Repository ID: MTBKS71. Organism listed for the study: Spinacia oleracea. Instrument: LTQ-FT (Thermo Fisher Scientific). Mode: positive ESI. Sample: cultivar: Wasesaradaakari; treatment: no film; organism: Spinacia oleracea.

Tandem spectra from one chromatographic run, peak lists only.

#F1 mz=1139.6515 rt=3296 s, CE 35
other peaks: 1082.5449; 1010.3881; 1053.5298
main peaks: 1081.4845; 1121.4921

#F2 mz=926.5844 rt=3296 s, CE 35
other peaks: 335.2039; 729.5980; 477.0057; 567.3165; 383.4518; 455.3310; 337.3062; 523.5394; 655.4495; 837.5023; 501.2687; 333.0283; 682.3389; 353.3824; 511.6158; 620.5392; 307.3198; 588.5915; 599.3798; 907.7689; 826.7153; 463.5567; 769.8062; 493.4207; 327.2427; 395.3616; 629.5436
main peaks: 585.4446

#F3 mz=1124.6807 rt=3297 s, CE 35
other peaks: 1106.5985; 1105.6121; 995.5568; 1067.6560; 1038.5931; 994.5522; 1096.6313; 863.5565
main peaks: 1066.5555; 1065.5647

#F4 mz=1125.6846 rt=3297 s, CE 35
other peaks: 1106.7659; 996.5645; 1065.9233; 1039.5747; 1068.6304; 995.5692; 1097.5681; 1038.7612
main peaks: 1067.6316; 1066.7289; 1107.6224

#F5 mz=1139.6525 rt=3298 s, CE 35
other peaks: 1082.5348; 1010.4663; 1053.5957; 1122.6072
main peaks: 1081.4957; 1121.4884

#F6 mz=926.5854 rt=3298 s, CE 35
other peaks: 567.3669; 907.8198; 870.4634; 537.1890; 469.2080; 317.2618; 744.4937; 423.1860; 909.8618; 289.2884; 724.1204; 557.2198; 459.3086; 881.3423; 501.4257; 577.4827; 527.3705; 893.9083; 337.3566; 475.3474; 615.5317
main peaks: 585.3312

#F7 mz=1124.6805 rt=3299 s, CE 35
other peaks: 1105.5535; 994.5438; 995.6116; 1038.6414; 1037.5869; 864.4669; 1096.5149; 1095.5244; 863.5612; 1067.5854
main peaks: 1066.5665; 1065.6167; 1106.5461

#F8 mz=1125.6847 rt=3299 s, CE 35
other peaks: 1107.5784; 1106.7625; 996.5458; 1039.6547; 1065.8447; 1068.6249; 995.6536; 1097.6597
main peaks: 1067.5728; 1066.7167

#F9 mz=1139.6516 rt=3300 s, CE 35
other peaks: 1082.5734; 1080.9009; 1010.5400; 1053.5000; 1122.5468
main peaks: 1081.5178; 1121.5396

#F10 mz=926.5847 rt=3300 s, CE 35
other peaks: 639.7522; 429.2234; 377.1452; 431.1978; 855.6348; 515.5359; 750.2966; 279.2299; 837.7994; 405.1729; 269.2873; 511.3651; 355.0900; 307.2061; 605.4830; 475.1096; 501.2747; 613.3113; 577.6379; 856.6992
main peaks: 585.3881; 567.4152

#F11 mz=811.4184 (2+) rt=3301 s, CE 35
other peaks: 666.5318; 1165.4043; 1164.4684; 788.5474; 680.9106; 1222.5363; 665.7411; 1065.4014; 1066.3943; 1221.4731; 727.5799; 1166.4902; 793.1526; 723.4035; 787.7454; 308.2642; 793.9415; 994.4238; 995.3904; 728.4044; 737.9185; 1223.5295
main peaks: 736.9601; 680.1165; 736.3122; 722.6924

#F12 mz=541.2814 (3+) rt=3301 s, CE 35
other peaks: 491.4608; 680.1186; 509.8569; 498.0299; 525.9173
main peaks: 736.7557

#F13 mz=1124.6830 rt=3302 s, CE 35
other peaks: 995.5078; 1105.4904; 1067.4695; 1038.5618; 994.4749; 864.4377
main peaks: 1066.5366; 1065.5333; 1106.5452

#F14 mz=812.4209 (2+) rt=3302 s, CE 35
other peaks: 1166.4368; 723.1939; 794.5747; 1223.4779; 1165.4832; 1167.4473; 724.0152; 729.0042; 1224.4852; 666.0944; 1222.4751; 1067.5558; 1066.4429; 996.3982; 1164.5183; 672.4767; 1168.4569; 308.1849; 1065.4048; 995.4437; 795.3453; 1068.3639
main peaks: 737.9432; 737.0722; 680.5175; 681.4280; 667.0936; 789.1471

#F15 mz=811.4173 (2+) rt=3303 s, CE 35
other peaks: 737.4703; 1165.4470; 680.9102; 788.3152; 1164.4784; 722.6634; 1222.5029; 793.3693; 1066.4435; 1221.5342; 723.4090; 1065.3818; 1166.4163; 666.8712; 727.7568; 1223.4689; 728.6448; 994.3923; 995.4688; 308.2238
main peaks: 736.6777; 680.0880; 666.1566

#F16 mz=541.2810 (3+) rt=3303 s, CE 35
other peaks: 737.3630; 491.5231; 680.2346; 509.7827; 525.6904; 498.0388
main peaks: 736.6867

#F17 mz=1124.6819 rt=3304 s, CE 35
other peaks: 1106.5615; 1105.5356; 994.5536; 995.5464; 1038.5837; 1037.5352; 863.4246; 1067.5774; 1096.5706
main peaks: 1065.5688; 1066.5637

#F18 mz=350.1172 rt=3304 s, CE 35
other peaks: 192.0162; 114.1396; 190.9227; 332.9132
main peaks: 160.0730; 174.0756

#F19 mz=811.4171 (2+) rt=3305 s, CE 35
other peaks: 666.1292; 1164.4280; 737.3970; 1165.4453; 723.0397; 788.0721; 1065.3451; 1222.5280; 1221.5106; 1066.4089; 722.2906; 793.0872; 727.7115; 788.9147; 666.9117; 1166.4838; 994.4119; 793.9506; 995.3801; 728.3480
main peaks: 736.6275; 680.4962; 679.7648

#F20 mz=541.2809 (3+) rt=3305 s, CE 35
other peaks: 491.5185; 680.1659; 498.1437; 509.7111; 525.8934
main peaks: 736.7770

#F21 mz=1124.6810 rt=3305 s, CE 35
other peaks: 1105.5504; 995.5558; 1067.4753; 1038.5857; 994.4879; 1096.5505; 864.5328; 863.4651
main peaks: 1066.5381; 1065.6285; 1106.5742

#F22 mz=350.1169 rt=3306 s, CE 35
other peaks: 106.1275; 114.0851; 333.0107; 192.0570; 190.9988; 305.0329
main peaks: 160.0993; 174.0307

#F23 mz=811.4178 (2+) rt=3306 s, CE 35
other peaks: 666.2014; 722.9456; 1165.4263; 1164.4254; 680.9027; 1222.5244; 788.5403; 1066.3560; 793.1299; 1221.4993; 793.8157; 1065.3948; 787.8694; 727.6855; 722.2984; 1166.4915; 667.0858; 994.3663; 728.5364; 308.1898
main peaks: 736.6749; 680.0676; 737.5014

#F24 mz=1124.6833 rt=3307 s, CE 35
other peaks: 1105.5859; 995.5667; 1067.5327; 1038.4934; 994.5522; 1037.5420; 1096.5875; 864.4432
main peaks: 1066.5491; 1065.5499; 1106.5896

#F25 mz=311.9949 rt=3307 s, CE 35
other peaks: 204.0858; 247.0979; 206.0750; 211.1581; 269.0005; 177.0518; 209.0573; 245.0045; 210.1206; 205.0723; 282.0731; 249.1750; 178.9591
main peaks: 283.9398; 246.0196; 269.9687; 248.0548; 282.9337

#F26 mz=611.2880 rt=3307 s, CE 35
other peaks: 450.1486; 195.0672; 399.2965; 366.2120; 369.1570; 437.2146; 236.1532; 579.2740; 196.0788; 436.2807; 365.2611; 368.1694; 593.2175; 237.1578; 367.1432; 435.2141; 174.1678
main peaks: 449.1869; 398.2233; 448.1800; 397.2642; 578.1837

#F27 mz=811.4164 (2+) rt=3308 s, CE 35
other peaks: 666.0305; 737.4459; 722.8668; 1164.4536; 680.8597; 1165.4893; 788.4933; 1221.5237; 1065.4144; 1222.5146; 787.7892; 1066.4447; 666.8709; 1166.4626; 727.7419; 793.2408; 793.9604; 994.3962; 308.2446
main peaks: 736.6019; 680.0273

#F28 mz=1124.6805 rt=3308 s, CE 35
other peaks: 995.5621; 1105.5601; 1067.6749; 1038.5889; 864.4822; 994.5667; 1096.6144
main peaks: 1066.5603; 1065.5468; 1106.5930

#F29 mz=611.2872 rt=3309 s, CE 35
other peaks: 450.3115; 195.1221; 399.1973; 366.2607; 437.1473; 369.1779; 365.2892; 579.2339; 368.2634; 436.1162; 196.1457; 367.2187; 593.3454; 592.3868; 337.1540
main peaks: 449.2177; 398.2337; 448.2581; 397.2409; 578.1956

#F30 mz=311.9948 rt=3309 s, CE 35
other peaks: 204.0153; 269.1118; 245.1890; 206.0328; 177.0709; 210.0851; 209.1691; 211.0622; 204.9856; 282.0609; 249.1390; 267.9973; 227.0854; 208.1673
main peaks: 284.1123; 246.0827; 269.9938; 283.1107; 248.0759; 247.0938
